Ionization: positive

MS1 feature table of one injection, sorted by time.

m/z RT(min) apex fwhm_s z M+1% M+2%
509.690 18.11 3.7e1 6 - - -
448.750 18.11 3.6e1 5 - - -
664.558 18.11 3.3e1 6 - - -
767.486 18.11 2.6e1 9 - - -
403.748 18.12 8.8e1 11 - - -
384.831 18.12 8.8e1 8 - - -
332.834 18.12 3.6e1 4 - - -
624.599 18.12 3.1e1 4 - - -
688.541 18.12 3.1e1 4 - - -
157.999 18.12 2.3e1 5 - - -
379.835 18.12 5.2e1 8 - - -
606.624 18.12 3.4e1 4 - - -
142.991 18.12 3.2e1 3 - - -
660.567 18.12 3.1e1 4 - - -
516.674 18.12 3.0e1 3 - - -
732.495 18.12 2.8e1 7 - - -
720.520 18.12 2.7e1 6 - - -
639.575 18.12 2.5e1 5 - - -
823.442 18.12 2.4e1 6 - - -
712.525 18.13 2.9e1 4 - - -
399.737 18.14 5.5e1 4 - - -
593.620 18.14 2.9e1 5 - - -
272.853 18.14 2.9e1 4 - - -
685.583 18.14 2.6e1 4 - - -
359.818 18.14 2.2e1 3 - - -
519.673 18.15 3.7e1 3 - - -
603.622 18.15 3.4e1 4 - - -
144.983 18.15 3.4e1 8 - - -
396.740 18.15 3.0e1 7 - - -
668.553 18.15 2.5e1 4 - - -
377.839 18.16 4.8e1 5 - - -
481.702 18.16 4.1e1 4 - - -
479.678 18.16 2.9e1 7 - - -
649.567 18.16 2.9e1 3 - - -
570.632 18.16 2.4e1 5 - - -
514.665 18.16 2.3e1 6 - - -
297.875 18.17 5.1e1 2 - - -
437.758 18.17 3.2e1 3 - - -
552.655 18.17 2.6e1 3 - - -
786.478 18.17 2.3e1 6 - - -
399.747 18.17 5.1e1 5 - - -
491.742 18.17 5.0e1 5 - - -
363.793 18.17 4.8e1 5 - - -
345.894 18.17 3.9e1 6 - - -
550.645 18.17 3.3e1 4 - - -
665.569 18.17 3.1e1 6 - - -
802.458 18.17 2.5e1 4 - - -
112.958 18.18 5.6e1 10 - - -
486.730 18.18 4.4e1 4 - - -
339.808 18.18 4.2e1 5 - - -
477.688 18.18 3.9e1 4 - - -
340.807 18.18 3.6e1 14 - - -
661.569 18.18 2.8e1 4 - - -
789.469 18.18 2.3e1 4 - - -
377.834 18.19 4.8e1 9 - - -
301.854 18.19 4.6e1 3 - - -
155.000 18.19 3.1e1 5 - - -
460.724 18.20 3.1e1 7 - - -
696.534 18.20 2.3e1 7 - - -
117.936 18.21 3.2e1 4 - - -
354.840 18.21 2.5e1 4 - - -
553.639 18.21 2.3e1 3 - - -
381.838 18.22 8.0e1 6 - - -
447.753 18.22 4.0e1 11 - - -
342.816 18.22 3.7e1 3 - - -
660.565 18.22 3.1e1 3 - - -
110.973 18.22 2.8e1 10 - - -
658.574 18.22 2.7e1 3 - - -
440.754 18.23 3.1e1 4 - - -
108.960 18.23 2.9e1 6 - - -
801.463 18.23 2.5e1 3 - - -
420.775 18.23 2.3e1 4 - - -
263.865 18.24 5.8e1 8 - - -
407.751 18.24 4.1e1 3 - - -
544.647 18.24 3.5e1 4 - - -
549.646 18.24 3.2e1 6 - - -
433.739 18.24 2.8e1 5 - - -
552.647 18.24 2.2e1 4 - - -
445.762 18.25 3.5e1 6 - - -
356.837 18.25 2.6e1 9 - - -
261.853 18.26 7.5e1 3 - - -
403.742 18.26 6.4e1 6 - - -
440.764 18.26 3.5e1 4 - - -
596.627 18.26 2.9e1 2 - - -
518.660 18.26 2.7e1 6 - - -
257.852 18.27 9.3e1 4 - - -
378.835 18.27 6.3e1 22 - - -
408.774 18.27 4.5e1 3 - - -
387.837 18.27 3.9e1 11 - - -
400.744 18.27 3.7e1 4 - - -
281.854 18.27 3.0e1 5 - - -
603.628 18.27 2.8e1 4 - - -
187.955 18.27 2.7e1 3 - - -
608.629 18.27 2.6e1 4 - - -
272.862 18.27 2.4e1 5 - - -
488.738 18.28 5.2e1 10 - - -
399.742 18.28 5.0e1 16 - - -
299.868 18.28 4.4e1 7 - - -
434.731 18.28 2.5e1 7 - - -
300.866 18.28 9.1e1 3 - - -
